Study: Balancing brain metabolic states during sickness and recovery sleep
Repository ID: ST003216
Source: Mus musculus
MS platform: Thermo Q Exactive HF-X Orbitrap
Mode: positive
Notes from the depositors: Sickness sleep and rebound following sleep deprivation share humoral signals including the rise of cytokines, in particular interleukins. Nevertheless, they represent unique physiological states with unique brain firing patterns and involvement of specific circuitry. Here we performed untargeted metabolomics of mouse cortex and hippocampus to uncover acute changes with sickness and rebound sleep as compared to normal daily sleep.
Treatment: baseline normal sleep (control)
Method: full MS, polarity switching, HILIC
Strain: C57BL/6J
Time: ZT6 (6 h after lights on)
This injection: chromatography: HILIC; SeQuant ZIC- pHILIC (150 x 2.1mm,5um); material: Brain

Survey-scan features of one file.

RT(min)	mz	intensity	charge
2.10	235.1692	1.6e5	-
2.12	212.0892	7.9e5	-
2.12	192.1541	2.9e5	-
2.12	250.9875	1.9e5	-
2.12	251.1275	1.9e5	-
2.12	177.0909	1.4e5	-
2.14	136.0617	1.4e5	-
2.14	296.2580	1.1e5	-
2.15	192.1552	2.1e5	-
2.17	102.0913	1.4e6	-
2.17	192.1645	2.6e5	-
2.17	284.3096	1.5e5	-
2.17	193.1747	1.2e5	-
2.19	630.4932	1.1e5	-
2.21	192.1639	2.2e5	-
2.21	212.1489	1.2e5	-
2.23	105.0698	1.8e5	-
2.23	236.1662	1.5e5	-
2.25	346.2217	1.3e5	-
2.25	198.1486	1.2e5	-
2.27	238.1200	1.9e5	-
2.27	610.1832	1.7e5	-
2.27	224.0996	1.2e5	-
2.29	135.1014	2.6e6	-
2.30	83.0491	1.2e5	-
2.34	181.0212	2.5e5	-
2.36	310.1773	1.1e5	-
2.38	210.1486	2.7e5	-
2.38	202.1556	2.5e5	-
2.40	102.0913	1.7e6	-
2.47	488.3938	1.4e6	-
2.47	217.0817	1.5e5	-
2.47	201.1484	1.5e5	-
2.49	144.9821	1.7e6	-
2.49	146.9803	6.9e5	-
2.51	135.1015	2.8e6	-
2.51	339.3445	3.3e5	-
2.51	212.0701	2.1e5	-
2.51	181.0067	1.5e5	-
2.51	136.0756	1.1e5	-
2.55	276.1954	4.9e5	-
2.55	207.1742	1.3e5	-
2.57	545.4598	6.3e5	-
2.57	489.3972	4.8e5	-
2.57	191.0855	3.3e5	-
2.57	419.3149	2.6e5	-
2.57	211.1692	1.6e5	-
2.59	516.4252	2.9e6	-
2.59	327.2524	1.5e6	-
2.59	202.1089	2.6e5	-
2.59	356.2792	1.2e5	-
2.60	104.1069	9.3e5	-
2.60	231.1237	1.1e5	-
2.62	97.0760	2.8e6	-
2.62	151.0978	1.9e6	-
2.62	190.1086	7.3e5	-
2.62	149.1172	4.1e5	-
2.62	128.9534	3.0e5	-
2.62	200.0929	1.3e5	-
2.62	137.0960	1.2e5	-
2.62	169.0719	1.2e5	-
2.64	135.1015	3.0e6	-
2.64	202.1953	2.5e5	-
2.64	400.2436	2.4e5	-
2.64	257.1492	1.6e5	-
2.64	111.0746	1.4e5	-
2.64	153.1313	1.2e5	-
2.66	302.1957	9.3e5	1
2.68	114.1025	5.1e5	-
2.68	573.4910	1.7e5	-
2.68	546.4629	1.4e5	-
2.70	447.3462	1.8e5	-
2.70	212.1643	1.6e5	-
2.70	175.1076	1.3e5	-
2.72	171.1491	1.7e5	-
2.72	176.0553	1.7e5	-
2.72	157.0607	1.5e5	-
2.72	193.1748	1.4e5	-
2.72	304.1051	1.2e5	-
2.74	101.0709	3.2e6	-
2.74	202.1559	8.8e5	-
2.74	168.1229	4.5e5	-
2.75	212.1491	2.8e5	-
2.75	165.0909	1.5e5	-
2.77	572.4876	3.8e5	-
2.77	139.9878	2.1e5	-
2.79	75.0552	2.3e5	-
2.79	69.0447	2.2e5	-
2.79	212.0890	1.9e5	-
2.81	73.0760	1.9e6	-
2.81	517.4286	9.2e5	-
2.81	100.0631	9.1e5	-
2.81	99.0790	5.2e5	-
2.81	213.1134	3.7e5	-
2.81	141.0658	2.3e5	-
2.81	168.0767	2.0e5	-
2.81	270.1457	2.0e5	-
2.81	152.0931	1.9e5	-
2.81	203.1889	1.6e5	-
2.81	90.0549	1.6e5	-
2.81	154.0610	1.6e5	-
2.81	680.4792	1.3e5	-
2.83	122.0964	4.9e5	-
2.83	202.1909	3.1e5	-
2.83	162.1024	3.0e5	-
2.83	89.0596	2.6e5	-
2.83	203.1595	1.6e5	-
2.85	178.1086	2.1e6	-
2.85	99.0916	1.8e6	-
2.85	109.0760	1.7e6	-
2.85	95.0603	1.6e6	-
2.85	202.2027	1.5e6	-
2.85	76.0393	1.3e6	-
2.85	150.1025	1.1e6	-
2.85	154.0974	9.8e5	-
2.85	114.1025	9.3e5	-
2.85	167.1291	8.9e5	-
2.85	140.1182	7.8e5	-
2.85	117.0658	7.3e5	-
2.85	152.1182	7.2e5	-
2.85	194.1398	7.0e5	-
2.85	179.1290	6.4e5	-
2.85	155.1290	6.3e5	-
2.85	219.1349	6.1e5	-
2.85	119.0814	6.0e5	-
2.85	124.0753	5.6e5	-
2.85	70.0651	5.3e5	-
2.85	206.1397	5.2e5	-
2.85	100.0868	5.1e5	-
2.85	86.0793	4.9e5	-
2.85	172.0716	4.5e5	-
2.85	169.1447	4.4e5	-
2.85	156.1244	4.0e5	-
2.85	71.0604	3.9e5	-
2.85	144.0767	3.7e5	-
2.85	164.1181	3.6e5	-
2.85	146.0712	3.4e5	-
2.85	127.1058	3.4e5	-
2.85	200.0931	3.3e5	-
2.85	256.1302	3.3e5	-
2.85	181.1446	3.3e5	-
2.85	191.1291	3.1e5	-
2.85	214.1087	2.7e5	-
2.85	150.0774	2.6e5	-
2.85	177.0770	2.6e5	-
2.85	160.0869	2.4e5	-
2.85	141.1022	2.2e5	-
2.85	130.0611	2.2e5	-
2.85	191.1039	2.1e5	-
2.85	135.0916	2.0e5	-
2.85	222.1346	2.0e5	-
2.85	139.0614	1.9e5	-
2.85	244.1310	1.8e5	-
2.85	138.0854	1.8e5	-
2.85	133.0759	1.8e5	-
2.85	83.0665	1.4e5	-
2.85	105.0698	1.4e5	-
2.87	180.1593	3.5e5	-
2.87	664.4559	3.3e5	-
2.87	207.0173	3.1e5	-
2.87	256.1751	3.0e5	-
2.87	84.0444	2.8e5	-
2.87	180.9815	2.1e5	-
2.87	518.4316	1.8e5	-
2.87	135.0804	1.7e5	-
2.87	68.0495	1.7e5	-
2.87	133.0858	1.4e5	-
2.89	136.0215	1.9e6	-
2.89	152.1280	1.7e6	-
2.89	207.1239	1.5e6	1
2.89	195.1225	1.0e6	-
2.89	230.1398	9.6e5	-
2.89	94.0651	7.6e5	-
2.89	313.1752	6.8e5	-
2.89	178.9861	4.4e5	-
2.89	383.2170	3.6e5	-
2.89	262.1435	3.5e5	-
2.89	209.1032	3.2e5	-
2.89	74.0964	3.1e5	-
2.89	903.8192	2.3e5	-
2.89	108.0443	2.0e5	-
2.89	158.0811	2.0e5	-
2.89	237.1231	1.6e5	-
2.90	163.0977	2.9e6	-
2.90	140.0818	2.7e6	-
2.90	139.0977	1.7e6	-
2.90	115.0865	1.4e6	-
2.90	115.0502	1.3e6	-
2.90	164.0930	1.3e6	-
2.90	192.1242	1.1e6	-
2.90	103.0866	1.1e6	-
2.90	142.0975	1.1e6	-
2.90	181.1082	1.0e6	-
2.90	177.1135	9.8e5	-
2.90	148.0868	9.6e5	-
2.90	188.0930	9.5e5	-
2.90	87.0553	9.5e5	-
2.90	123.0916	5.8e5	-
2.90	135.0664	5.7e5	-
2.90	124.0506	5.1e5	-
2.90	208.1078	5.1e5	-
2.90	129.1021	5.0e5	-
2.90	256.1652	4.9e5	-
2.90	190.0972	4.9e5	-
2.90	113.1073	4.7e5	-
2.90	121.0760	4.5e5	-
2.90	168.1130	3.8e5	-
2.90	86.0838	3.8e5	-
2.90	111.0791	3.7e5	-
2.90	156.1131	3.3e5	-
2.90	205.1194	3.1e5	-
2.90	221.1697	3.1e5	-
2.90	218.1035	3.0e5	-
2.90	129.0658	3.0e5	-
2.90	125.1073	2.9e5	-
2.90	233.1506	2.7e5	-
2.90	313.1192	2.5e5	-
2.90	245.1506	2.5e5	-
2.90	192.0880	2.4e5	-
2.90	247.1298	2.3e5	-
2.90	227.1038	2.3e5	-
2.90	197.1032	2.2e5	-
2.90	272.1852	2.0e5	-
2.90	180.0879	1.8e5	-
2.92	138.1025	2.7e6	-
2.92	81.0447	2.7e6	-
2.92	84.0556	2.6e6	-
2.92	149.0821	2.3e6	-
2.92	210.0793	1.8e6	-
2.92	544.4564	1.6e6	-
2.92	193.1334	9.4e5	-
2.92	114.0662	9.2e5	-
2.92	152.0818	8.1e5	-
2.92	85.0396	7.8e5	-
2.92	130.0974	7.4e5	-
2.92	124.0895	6.9e5	-
2.92	114.1025	6.3e5	-
2.92	647.4577	5.5e5	-
2.92	97.0634	5.2e5	-
2.92	96.0556	4.9e5	-
2.92	183.0877	4.8e5	-
2.92	82.0651	4.6e5	-
2.92	193.0018	4.3e5	-
2.92	183.1240	4.2e5	-
2.92	156.0767	4.1e5	-
2.92	89.0790	3.8e5	-
2.92	108.0807	3.7e5	-
2.92	328.2557	3.2e5	-
2.92	228.2320	3.0e5	-
2.92	166.1087	3.0e5	-
2.92	72.0443	2.9e5	-
2.92	218.1398	2.9e5	-
2.92	142.0611	2.8e5	-
2.92	158.0924	2.8e5	-
2.92	109.0648	2.2e5	-
2.92	141.1134	2.0e5	-
2.94	106.0862	2.5e6	-
2.94	176.0930	1.7e6	-
2.94	127.0865	1.0e6	-
2.94	231.1350	6.3e5	-
2.94	100.0505	5.1e5	-
2.94	212.1280	2.9e5	-
2.94	257.1495	2.8e5	-
2.94	142.0862	2.5e5	-
2.94	268.2634	1.8e5	-
2.96	85.0647	3.0e6	-
2.96	378.0704	2.2e6	-
2.96	196.0636	1.7e6	-
2.96	228.1228	1.4e6	-
2.96	246.1868	1.1e6	-
2.96	374.1930	1.1e6	-
2.96	81.0698	8.3e5	-
2.96	85.0636	7.6e5	-
2.96	225.1343	6.3e5	-
2.96	244.2267	5.9e5	-
2.96	156.1381	4.7e5	-
2.96	134.0447	4.3e5	-
2.98	188.1280	2.5e6	-
2.98	277.1026	2.3e6	-
2.98	184.1693	2.0e6	-
2.98	361.0440	1.9e6	-
2.98	170.1173	1.8e6	-
2.98	142.1224	1.3e6	-
2.98	310.2218	1.1e6	-
2.98	204.1236	9.6e5	-
2.98	238.9802	5.7e5	-
2.98	187.0974	5.3e5	-
2.98	147.0660	4.7e5	-
2.98	272.1500	3.9e5	-
3.00	179.0927	1.5e6	-
3.00	217.1193	1.4e6	-
3.00	123.0665	1.3e6	-
3.00	161.0821	1.1e6	-
3.00	165.0770	1.1e6	-
3.00	167.0927	1.1e6	-
3.00	175.0977	1.1e6	-
3.00	126.0662	1.0e6	-
3.00	108.0556	9.8e5	-
3.00	191.0928	9.7e5	-
3.00	138.0661	9.7e5	-
3.00	141.0770	9.2e5	-
3.00	193.1084	8.9e5	-
3.00	111.0552	8.3e5	-
3.00	194.1035	8.1e5	-
3.00	206.1036	7.5e5	-
3.00	215.1036	7.3e5	-
3.00	242.1145	7.2e5	-
3.00	89.0709	7.2e5	-
3.00	134.0712	7.2e5	-
3.00	208.1188	6.9e5	-
3.00	229.1195	6.7e5	-
3.00	189.1133	6.7e5	-
3.00	203.1035	6.4e5	-
3.00	220.1192	6.3e5	-
3.00	155.0926	6.2e5	-
3.00	150.0662	6.1e5	-
3.00	216.1242	5.7e5	-
3.00	232.1189	5.6e5	-
3.00	205.1082	5.6e5	-
3.00	174.0774	5.5e5	-
3.00	243.1350	5.3e5	-
3.00	169.1082	5.3e5	-
3.00	241.1192	5.1e5	-
3.00	139.0500	4.9e5	-
3.00	164.0818	4.8e5	-
3.00	112.0505	4.6e5	-
3.00	139.0865	4.6e5	-
3.00	233.1144	4.3e5	-
3.00	153.0770	4.3e5	-
3.00	123.0552	4.1e5	-
3.00	178.0973	4.0e5	-
3.00	111.0804	3.8e5	-
3.00	131.0815	3.6e5	-
3.00	182.1036	3.3e5	-
3.00	99.0664	3.0e5	-
3.00	167.0815	2.9e5	-
3.00	235.1298	2.7e5	-
3.00	111.0665	2.5e5	-
3.00	127.0501	2.4e5	-
3.00	180.0767	2.4e5	-
3.00	137.0709	2.3e5	-
3.00	143.0815	2.3e5	-
3.00	96.0443	1.6e5	-
3.02	195.0876	6.6e5	-
3.03	212.0887	5.0e5	-
3.03	304.2478	3.2e5	-
3.03	129.1273	1.5e5	-
3.05	122.0811	1.8e6	-
3.05	119.0896	4.2e5	-
3.05	285.2977	3.8e5	-
3.05	212.1191	3.4e5	-
3.05	97.0646	2.2e5	-
3.05	902.8159	2.0e5	-
3.05	293.1226	2.0e5	-
3.05	648.4613	2.0e5	-
3.05	105.0698	1.3e5	-
3.05	223.0634	1.2e5	-
3.05	451.3175	1.1e5	-
3.07	196.1179	1.2e6	-
3.07	213.0947	3.2e5	-
3.07	113.0596	2.7e5	-
3.07	359.3151	1.4e5	-
3.07	164.9705	1.1e5	-
3.09	135.1015	2.9e6	-
3.09	103.0865	1.2e6	-
3.09	126.1025	7.4e5	-
3.09	212.0701	3.7e5	-
3.09	87.0440	1.8e5	-
3.09	518.4318	1.6e5	-
3.09	300.2012	1.4e5	-
3.09	630.4931	1.3e5	-
3.09	316.0683	1.1e5	-
3.09	104.0618	1.1e5	-
3.09	283.1747	1.1e5	-
3.11	93.0698	1.6e5	-
3.11	176.9711	1.3e5	-
3.13	202.2042	7.5e5	-
3.13	282.2788	1.6e5	-
3.13	325.3210	1.5e5	-
3.13	903.8193	1.4e5	-
3.15	122.0811	1.8e6	1
3.15	171.1491	2.5e5	-
3.15	424.1857	2.2e5	-
3.15	228.1957	2.1e5	-
3.15	237.1959	1.2e5	-
3.17	212.0892	4.8e5	-
3.22	383.3149	3.2e5	-
3.24	84.0556	8.6e5	-
3.24	140.0818	8.3e5	-
3.24	137.0821	4.9e5	-
3.24	123.0664	4.7e5	-
3.24	126.0661	4.5e5	-
3.24	212.0890	4.1e5	-
3.24	179.0927	3.4e5	-
3.24	154.0974	2.7e5	-
3.26	205.1587	1.4e5	-
3.26	680.4792	1.2e5	-
3.30	219.0861	8.1e5	1
3.30	328.2557	2.4e5	-
3.30	201.0757	1.3e5	-
